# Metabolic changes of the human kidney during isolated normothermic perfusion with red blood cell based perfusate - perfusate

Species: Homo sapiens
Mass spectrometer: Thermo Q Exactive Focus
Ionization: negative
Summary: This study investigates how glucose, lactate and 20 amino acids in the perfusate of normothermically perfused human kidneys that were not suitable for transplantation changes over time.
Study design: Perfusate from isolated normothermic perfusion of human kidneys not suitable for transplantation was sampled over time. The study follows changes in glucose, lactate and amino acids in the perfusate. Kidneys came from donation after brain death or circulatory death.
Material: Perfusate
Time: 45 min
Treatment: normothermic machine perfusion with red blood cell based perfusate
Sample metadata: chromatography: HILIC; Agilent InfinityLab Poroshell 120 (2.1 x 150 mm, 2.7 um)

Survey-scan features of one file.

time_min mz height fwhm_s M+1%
1.99 205.160 1.7e5 27 -
1.99 213.964 1.6e5 8 -
1.99 171.012 1.4e5 3 -
1.99 309.174 9.0e4 8 -
1.99 381.373 7.0e4 3 -
1.99 233.918 5.5e4 17 -
1.99 194.049 5.1e4 7 -
1.99 280.070 4.4e4 7 -
1.99 231.921 4.3e4 9 -
1.99 238.093 4.0e4 4 -
1.99 265.148 3.0e5 8 15
1.99 297.153 2.1e5 7 20
1.99 158.049 1.6e5 7 -
1.99 236.096 1.4e5 8 -
1.99 309.280 1.3e5 3 -
1.99 219.058 1.1e5 8 -
1.99 339.326 1.1e5 2 -
1.99 363.251 8.7e4 2 -
1.99 199.064 7.3e4 8 -
1.99 192.990 7.3e4 5 -
1.99 157.006 6.4e4 7 -
1.99 160.046 5.7e4 7 -
1.99 353.200 4.7e4 7 -
1.99 329.248 3.7e4 1 -
2.00 343.266 1.4e5 2 -
2.00 301.217 1.4e5 2 -
2.00 305.248 1.1e5 2 -
2.00 339.208 1.1e5 2 -
2.00 341.269 8.5e4 3 -
2.00 307.264 7.9e4 3 -
2.00 197.060 7.9e4 7 -
2.00 353.342 5.7e4 2 -
2.00 270.088 4.6e4 6 -
2.00 133.992 4.3e4 4 -
2.00 199.134 3.8e4 2 -
2.00 119.976 3.7e4 6 -
2.00 315.209 3.0e5 2 22
2.00 375.221 3.0e5 2 -
2.00 337.236 2.8e5 2 21
2.00 343.285 2.7e5 2 -
2.00 539.504 2.0e5 2 -
2.00 179.057 2.0e5 3 -
2.00 341.222 1.8e5 2 -
2.00 225.069 1.8e5 2 -
2.00 365.267 1.7e5 2 -
2.00 344.286 1.1e5 2 -
2.00 363.209 1.1e5 2 -
2.00 329.270 1.0e5 2 -
2.00 395.389 9.4e4 3 -
2.00 567.535 8.3e4 1 -
2.00 171.008 8.2e4 8 -
2.00 124.991 7.5e4 8 -
2.00 570.350 7.5e4 2 -
2.00 295.264 7.5e4 2 -
2.00 297.279 7.1e4 3 -
2.00 110.976 5.9e4 8 -
2.00 332.174 5.4e4 2 -
2.00 232.059 4.6e4 3 -
2.00 252.127 3.6e4 5 -
2.00 202.960 3.3e4 9 -
2.01 115.040 3.0e5 9 -
2.01 511.473 2.4e5 1 -
2.01 313.191 2.4e5 2 -
2.01 280.992 2.3e5 2 -
2.01 510.611 1.9e5 2 -
2.01 327.253 1.8e5 2 -
2.01 239.201 1.7e5 2 -
2.01 446.189 1.3e5 7 -
2.01 137.024 1.2e5 2 -
2.01 349.205 1.1e5 2 -
2.01 542.318 1.1e5 1 -
2.01 215.033 1.1e5 9 -
2.01 315.041 1.1e5 8 -
2.01 168.052 1.0e5 6 -
2.01 329.922 9.8e4 8 -
2.01 337.205 9.5e4 2 -
2.01 399.348 9.5e4 3 -
2.01 365.236 8.7e4 2 -
2.01 537.489 8.1e4 1 -
2.01 289.341 7.6e4 2 -
2.01 437.325 7.2e4 2 -
2.01 289.194 7.0e4 2 -
2.01 110.899 7.0e4 11 -
2.01 341.250 6.6e4 1 -
2.01 214.047 5.9e4 3 -
2.01 443.373 5.4e4 2 -
2.01 250.112 5.3e4 7 -
2.01 187.028 5.0e4 2 -
2.01 76.970 4.6e4 8 -
2.01 251.013 4.3e4 8 -
2.02 171.102 3.0e5 37 -
2.02 225.186 2.3e5 2 -
2.02 349.352 2.1e5 2 -
2.02 301.238 1.7e5 3 -
2.02 313.386 1.6e5 2 -
2.02 229.058 1.5e5 2 -
2.02 336.374 1.3e5 2 -
2.02 108.902 1.1e5 11 -
2.02 323.189 1.1e5 2 -
2.02 292.344 1.1e5 2 -
